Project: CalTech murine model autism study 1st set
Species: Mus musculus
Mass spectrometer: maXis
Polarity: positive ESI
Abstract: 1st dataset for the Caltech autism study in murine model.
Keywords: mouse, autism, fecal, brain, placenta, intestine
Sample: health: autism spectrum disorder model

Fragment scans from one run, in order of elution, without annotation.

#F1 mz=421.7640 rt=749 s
mz: 337.1633 184.0779 251.0811 339.1631 193.0018 124.9966 189.0091 419.2811 191.0028 95.0866
Abundance: 100.0 48.4 47.3 26.7 20.9 20.5 20.5 18.2 17.4 17.1

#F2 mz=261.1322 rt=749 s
mz: 261.1311 219.0661 219.0912
Abundance: 100.0 24.1 8.9

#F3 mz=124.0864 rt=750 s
mz: 124.0862 83.0591
Abundance: 100.0 2.4

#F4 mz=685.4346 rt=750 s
mz: 685.4352 184.0731 250.2564 665.4734 495.2701 506.4986 264.2642 496.2642 440.2018 225.0308
Abundance: 100.0 24.9 4.5 3.2 2.3 2.2 2.1 2.1 1.6 1.5

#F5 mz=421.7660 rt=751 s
mz: 251.0813 337.1663 252.0821 421.7644 124.9976 308.1488 309.1581 163.0174 350.1999 334.1708
Abundance: 100.0 75.5 37.1 29.8 18.9 18.7 18.2 16.1 14.9 14.7

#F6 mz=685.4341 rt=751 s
mz: 685.4328 184.0710 250.2514 86.1003 229.1494 609.3998 668.5566 665.4496 543.5216 115.9619
Abundance: 100.0 16.0 2.1 1.9 1.9 1.9 1.9 1.6 1.6 1.4

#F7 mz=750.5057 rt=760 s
mz: 609.4881 750.5102 610.4877 184.0732 748.5474 611.4961 225.2178 385.2672 747.5958 133.1005
Abundance: 100.0 77.1 56.6 54.3 11.2 10.1 8.9 7.9 7.5 6.6

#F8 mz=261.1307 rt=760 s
mz: 261.1318 245.1554 161.0935 149.0611
Abundance: 100.0 11.7 11.3 8.2

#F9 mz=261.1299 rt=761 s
mz: 261.1293 124.0815 206.1213 259.2733 177.0043 145.0493
Abundance: 100.0 14.1 14.1 11.3 10.8 5.2

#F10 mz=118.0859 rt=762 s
mz: 118.0867 76.9323
Abundance: 100.0 19.0

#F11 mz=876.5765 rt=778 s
mz: 808.5864 876.5757 809.5840 184.0734 749.5083 146.9825 750.5129 625.5270 603.5371 872.5779
Abundance: 100.0 98.4 68.9 52.8 36.0 34.6 32.9 22.3 22.0 18.5

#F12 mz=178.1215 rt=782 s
mz: 178.1205 138.1037 119.0512 153.9353 147.0933
Abundance: 100.0 11.3 8.8 8.0 7.6

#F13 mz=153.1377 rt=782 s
mz: 153.1359 124.0449 124.0877 138.9635
Abundance: 100.0 9.9 9.9 7.2

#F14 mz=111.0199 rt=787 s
mz: 100.0119 97.0076 88.0052 79.0108 83.9964 101.0091 98.0025 106.0167 78.9976
Abundance: 100.0 62.9 58.7 22.1 19.3 16.4 14.6 12.7 11.7

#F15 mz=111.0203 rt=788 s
mz: 88.0045 100.0121 89.0015 91.0077 97.0102 102.9539 79.0010 109.0118 93.0042 111.0187
Abundance: 100.0 62.8 49.4 39.5 39.5 20.0 16.7 16.7 16.1 16.1

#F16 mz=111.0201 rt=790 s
mz: 97.0089 78.9996 88.0029 98.0022 89.0028 106.0173 83.9993 100.0097 102.9561 107.0113
Abundance: 100.0 37.2 37.2 31.4 29.1 14.9 10.5 9.1 8.1 8.1

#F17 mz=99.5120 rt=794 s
mz: 97.0088 88.0037 78.9989 91.9881 89.0002 79.9960
Abundance: 100.0 68.2 43.0 28.1 15.6 8.9

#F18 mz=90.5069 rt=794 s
mz: 88.0044 78.9980 83.9955 89.0006 87.0077 84.9481
Abundance: 100.0 22.2 11.0 10.7 6.4 5.7

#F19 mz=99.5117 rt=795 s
mz: 88.0053 97.0087 98.0048 89.0020 78.9992 93.0008 74.9379
Abundance: 100.0 96.4 34.9 28.9 22.9 6.5 4.1

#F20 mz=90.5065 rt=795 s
mz: 88.0040 78.9984 83.9973 89.0035 79.9956
Abundance: 100.0 34.7 10.6 10.0 4.4

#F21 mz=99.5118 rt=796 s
mz: 88.0039 97.0092 78.9980 98.0075 89.0020 74.9377 79.9931 86.9960 94.0027 93.0020
Abundance: 100.0 98.8 45.6 40.0 34.1 16.5 11.2 10.3 10.3 9.4

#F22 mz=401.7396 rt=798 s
mz: 367.1933 401.7401 184.0735 389.2566 368.1964 390.2574 380.2523 389.7542 371.2467 371.7533
Abundance: 100.0 37.3 30.3 28.2 19.6 15.6 15.1 12.8 11.2 7.4

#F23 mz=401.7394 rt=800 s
mz: 367.1939 401.7391 368.1967 389.2566 136.9310 184.0728 389.7589 380.2531 380.7566 390.2595
Abundance: 100.0 57.4 22.6 10.5 7.6 6.3 5.1 4.2 4.2 4.1

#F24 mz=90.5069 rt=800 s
mz: 87.0028 88.0033 77.9994 78.9993 83.9966 89.0019 79.0158 74.9366
Abundance: 100.0 93.6 34.9 23.2 10.6 8.5 8.0 5.9

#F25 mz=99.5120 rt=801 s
mz: 87.0028 97.0088 88.0048 96.0090 77.9990 98.0037 90.9466 89.0025 83.9964 78.9998
Abundance: 100.0 73.2 63.2 46.1 44.5 36.1 27.8 20.1 17.1 14.4

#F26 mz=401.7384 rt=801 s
mz: 367.1941 401.7398 368.1967 136.9300 388.2566 385.2027 389.2567
Abundance: 100.0 35.1 20.7 6.9 4.9 4.3 4.2

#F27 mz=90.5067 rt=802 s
mz: 87.0039 88.0045 77.9980 82.9963 78.9990 83.9965 88.1069
Abundance: 100.0 34.3 27.2 10.5 8.1 4.9 4.5

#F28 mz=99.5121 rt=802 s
mz: 97.0095 88.0033 87.0040 96.0090 77.9990 78.9993 89.0020 97.0297 91.0319 91.0106
Abundance: 100.0 73.1 70.4 58.5 34.0 27.3 23.3 22.9 17.0 14.6

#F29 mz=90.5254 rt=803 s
mz: 87.0041 88.0036 77.9987 82.9966 88.0237 78.9984 89.0020
Abundance: 100.0 23.2 19.6 10.5 7.4 7.2 4.6

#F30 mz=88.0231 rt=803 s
mz: 77.9975 86.0058 79.4241
Abundance: 100.0 50.0 34.9

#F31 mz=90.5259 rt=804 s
mz: 87.0039 88.0042 77.9989 82.9988 78.9997 80.0083 89.0014
Abundance: 100.0 32.2 31.0 8.8 6.5 4.7 4.3

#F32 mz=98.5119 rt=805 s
mz: 87.0028 96.0097 77.9964 82.9957 93.0044 78.9980 88.0045 88.0233 96.9985 83.9951
Abundance: 100.0 89.7 34.2 25.5 18.6 18.3 17.4 14.6 9.6 9.0

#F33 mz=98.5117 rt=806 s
mz: 87.0044 96.0099 88.0037 97.0093 77.9995 88.9998 95.0131 82.9972 88.9521 88.0776
Abundance: 100.0 66.1 46.7 26.0 21.9 21.9 14.5 12.4 12.4 12.0

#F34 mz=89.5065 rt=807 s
mz: 87.0039 77.9989 86.0065 88.0051 77.0023 82.9961
Abundance: 100.0 22.5 10.3 6.7 5.4 4.5

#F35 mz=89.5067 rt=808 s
mz: 87.0041 77.9994 86.0059 82.9975
Abundance: 100.0 18.1 9.8 6.7

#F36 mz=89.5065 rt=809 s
mz: 87.0038 77.9987 86.0056 82.9964
Abundance: 100.0 30.5 7.5 5.1

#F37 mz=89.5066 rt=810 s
mz: 87.0033 77.9983 86.0060 82.9966
Abundance: 100.0 24.1 10.4 5.8

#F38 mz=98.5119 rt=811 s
mz: 87.0037 96.0097 86.0062 77.9961 90.9430
Abundance: 100.0 31.7 14.0 8.9 6.3

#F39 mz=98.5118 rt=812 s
mz: 87.0034 77.9981 96.0095 88.0034 86.0101 97.0105 77.0008 90.0094 90.9465
Abundance: 100.0 20.8 20.7 9.4 7.5 6.7 6.5 5.8 5.1

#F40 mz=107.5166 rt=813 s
mz: 86.0084 93.0199 105.0343 91.0051 104.0142 98.9430 97.9842 97.9503
Abundance: 100.0 94.5 89.1 56.3 54.5 49.1 40.0 32.7

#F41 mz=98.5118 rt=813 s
mz: 87.0039 96.0100 77.9993 86.0050 82.9966 89.9632 88.0042 97.0077 78.9994 95.0039
Abundance: 100.0 41.1 29.8 11.5 10.5 8.0 7.1 7.1 4.4 4.2

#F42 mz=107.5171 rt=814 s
mz: 86.0062 76.9993 95.0359 77.9992 97.9553 98.9928 95.0148
Abundance: 100.0 45.8 24.6 20.7 14.5 13.4 12.3

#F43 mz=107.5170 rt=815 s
mz: 86.0072 93.0201 100.9880 85.0076 97.9527 100.9412 84.0065
Abundance: 100.0 75.5 54.4 37.8 36.7 30.0 18.9

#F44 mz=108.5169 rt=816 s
mz: 87.0037 77.9989 96.0098 86.0063 99.9476 82.9966
Abundance: 100.0 43.3 19.1 14.6 11.6 6.9

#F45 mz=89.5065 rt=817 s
mz: 87.0040 77.9985 82.9971 86.0062
Abundance: 100.0 25.7 5.4 5.2

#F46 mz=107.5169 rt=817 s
mz: 75.0090 77.0006 96.0077 90.9468 77.9969 95.0105 84.0145 104.0222 104.0001 93.0218
Abundance: 100.0 95.7 92.8 63.8 49.3 47.8 46.4 46.4 43.5 37.7

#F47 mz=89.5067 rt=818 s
mz: 87.0040 77.9987 86.0061 82.9968
Abundance: 100.0 32.6 9.6 7.3

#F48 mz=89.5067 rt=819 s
mz: 87.0037 77.9983 86.0059 82.9966
Abundance: 100.0 30.4 9.7 5.4

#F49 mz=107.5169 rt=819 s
mz: 86.0072 77.0004 87.0041 95.0080 84.0128 106.0094 93.0198 77.9973 86.0269 79.0541
Abundance: 100.0 72.4 34.2 16.6 15.1 15.1 14.6 14.1 13.6 12.6

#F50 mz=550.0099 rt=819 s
mz: 526.9905 115.9595 527.5029 496.8547 250.9125 341.9364 435.2030 525.9966 151.9813 466.3971
Abundance: 100.0 51.4 14.4 11.7 10.4 10.2 9.4 9.2 8.4 8.3

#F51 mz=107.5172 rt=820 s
mz: 86.0062 81.9997 96.0064 87.0031 99.9277 95.0072 84.0136 104.0175 93.0213 101.9858
Abundance: 100.0 39.5 37.0 33.6 26.9 24.4 21.0 20.2 19.3 15.1

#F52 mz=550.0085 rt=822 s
mz: 526.9942 527.4913 115.9592 527.9939 133.9689 247.9300 229.9185 525.9918 538.5009 236.9624
Abundance: 100.0 27.3 17.3 12.2 10.5 8.4 8.2 8.2 7.3 5.8

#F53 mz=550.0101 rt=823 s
mz: 526.9918 538.5016 527.4894 115.9577 526.0002 517.9843 527.9870 453.9495 133.9725 517.2585
Abundance: 100.0 26.9 24.7 15.2 14.6 10.1 9.6 8.9 8.5 6.6

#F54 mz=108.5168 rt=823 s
mz: 87.0039 77.9984 86.0065 96.0080 99.9469 98.0124
Abundance: 100.0 25.7 18.1 14.5 12.9 10.2

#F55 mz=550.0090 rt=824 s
mz: 526.9921 115.9613 527.4926 527.9930 546.8398 133.9708 319.9388 526.5082 525.9509 517.9885
Abundance: 100.0 38.4 27.2 13.8 12.3 11.3 9.8 9.5 8.3 7.7

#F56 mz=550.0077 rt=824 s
mz: 526.9941 527.4974 115.9606 538.5057 525.9908 527.9925 299.9367 133.9677 539.0054 536.9922
Abundance: 100.0 24.9 17.5 8.1 7.8 6.7 5.8 5.7 5.5 4.8

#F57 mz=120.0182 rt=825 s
mz: 108.0149 113.9623 111.9675 99.0090 112.9736 109.0091 118.0157 114.9756 100.0101 97.0175
Abundance: 100.0 46.9 27.4 18.0 15.0 11.9 11.0 8.9 8.0 6.6

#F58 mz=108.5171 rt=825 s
mz: 87.0040 77.9991 96.0090 86.0058 77.0009 82.9958
Abundance: 100.0 39.2 24.3 18.6 10.6 6.1

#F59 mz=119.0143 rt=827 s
mz: 108.0164 113.9644 99.0106 119.0125 107.0155 97.0069 98.9902 96.0098 86.9970 90.9523
Abundance: 100.0 78.9 78.0 69.1 44.7 33.3 26.0 25.2 22.8 19.5

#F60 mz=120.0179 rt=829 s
mz: 108.0140 99.0087 113.9616 111.9679 112.9787 96.0117 97.9557 118.0159 109.0177 99.9826
Abundance: 100.0 35.3 15.6 13.0 12.4 9.1 7.3 6.7 6.1 6.0
